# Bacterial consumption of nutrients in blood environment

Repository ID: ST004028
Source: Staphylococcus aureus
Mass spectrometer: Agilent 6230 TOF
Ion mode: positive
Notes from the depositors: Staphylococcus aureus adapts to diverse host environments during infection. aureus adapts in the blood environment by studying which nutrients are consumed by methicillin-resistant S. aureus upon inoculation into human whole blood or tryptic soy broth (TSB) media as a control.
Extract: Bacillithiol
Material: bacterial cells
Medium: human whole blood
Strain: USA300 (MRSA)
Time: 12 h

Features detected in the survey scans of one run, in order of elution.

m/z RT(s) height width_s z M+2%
295.206 1376 2.0e4 8 - -
216.088 1376 9.4e3 12 - -
322.244 1376 8.4e3 6 - -
236.111 1377 1.1e4 6 - -
319.141 1377 9.6e3 92 - -
189.066 1377 9.3e3 10 - -
327.139 1378 1.6e4 23 - -
325.158 1378 1.0e4 65 - -
351.170 1378 8.3e3 8 - -
297.153 1379 1.4e4 24 - -
266.115 1379 8.8e3 18 - -
147.002 1379 8.7e3 44 - -
172.090 1381 1.2e4 10 - -
285.113 1382 1.6e4 22 - -
323.158 1382 1.1e4 26 - -
112.552 1383 1.6e4 80 - -
248.084 1383 1.4e4 10 - -
316.977 1383 7.9e3 24 - -
213.103 1384 2.2e4 19 - -
281.135 1384 1.5e4 26 - -
277.128 1384 1.4e4 7 - -
322.189 1385 1.8e4 14 - -
171.088 1386 2.0e4 34 - -
293.135 1387 3.2e4 22 - -
192.072 1387 1.3e4 11 - -
199.086 1387 1.2e4 29 - -
270.114 1388 1.3e4 10 - -
235.116 1389 1.9e4 23 - -
233.081 1389 1.7e4 16 - -
200.031 1389 1.6e4 48 - -
189.062 1389 9.5e3 39 - -
276.093 1389 8.6e3 20 - -
278.213 1390 1.8e4 40 - -
322.185 1390 1.6e4 8 - -
246.123 1390 1.5e4 32 - -
296.156 1390 1.0e4 13 - -
147.003 1390 8.3e3 11 - -
115.551 1390 7.7e3 54 - -
272.105 1391 1.1e4 9 - -
325.155 1391 9.8e3 11 - -
315.028 1392 1.1e4 34 - -
175.046 1392 8.4e3 22 - -
280.162 1393 1.2e4 29 - -
266.114 1393 9.2e3 17 - -
246.067 1394 2.4e4 32 - -
232.105 1394 1.7e4 13 - -
277.126 1394 1.2e4 9 - -
172.087 1394 1.1e4 49 - -
270.119 1395 1.3e4 23 - -
293.138 1396 3.1e4 26 - -
192.075 1396 1.3e4 12 - -
113.047 1396 9.6e3 30 - -
321.025 1396 8.5e3 20 - -
297.151 1397 1.4e4 17 - -
299.106 1397 7.7e3 17 - -
241.097 1399 3.7e4 21 - -
327.135 1399 1.6e4 27 - -
279.129 1400 1.6e4 14 - -
185.598 1401 1.3e4 37 - -
272.100 1402 1.1e4 11 - -
172.090 1402 1.0e4 28 - -
240.126 1402 9.8e3 12 - -
235.120 1403 2.0e4 10 - -
307.125 1403 1.4e4 11 - -
520.345 1404 7.7e3 20 - -
182.101 1405 2.1e4 8 - -
337.050 1405 1.2e4 7 - -
266.108 1405 8.0e3 9 - -
262.099 1406 1.4e4 76 - -
147.001 1406 8.6e3 12 - -
296.155 1407 9.9e3 16 - -
276.088 1408 9.1e3 20 - -
241.098 1409 3.6e4 14 - -
104.104 1410 1.4e4 17 - -
142.070 1410 1.2e4 112 - -
165.008 1411 7.7e3 31 - -
278.199 1412 1.7e4 10 - -
115.080 1413 1.5e4 28 - -
315.032 1413 1.1e4 9 - -
199.081 1413 1.1e4 10 - -
325.154 1413 1.0e4 13 - -
224.109 1413 8.9e3 21 - -
273.083 1414 1.1e4 31 - -
142.067 1414 1.1e4 17 - -
323.159 1414 1.0e4 23 - -
189.062 1414 9.0e3 18 - -
233.081 1415 1.7e4 19 - -
113.049 1416 9.7e3 13 - -
299.107 1416 8.4e3 25 - -
362.981 1416 8.2e3 13 - -
246.067 1419 2.3e4 16 - -
216.087 1419 9.8e3 22 - -
175.043 1419 9.0e3 8 - -
279.126 1421 1.5e4 8 - -
323.154 1421 1.1e4 27 - -
254.115 1421 1.1e4 35 - -
276.091 1421 9.8e3 16 - -
266.111 1422 8.8e3 7 - -
307.123 1423 1.6e4 22 - -
297.150 1424 1.4e4 20 - -
192.075 1425 1.3e4 11 - -
175.040 1427 9.5e3 7 - -
56.976 1428 1.3e4 5 - -
337.047 1428 1.1e4 9 - -
362.984 1428 8.3e3 5 - -
216.087 1429 8.7e3 6 - -
236.121 1430 1.2e4 12 - -
322.244 1431 8.3e3 14 - -
278.213 1432 1.3e4 13 - -
297.149 1432 1.2e4 6 - -
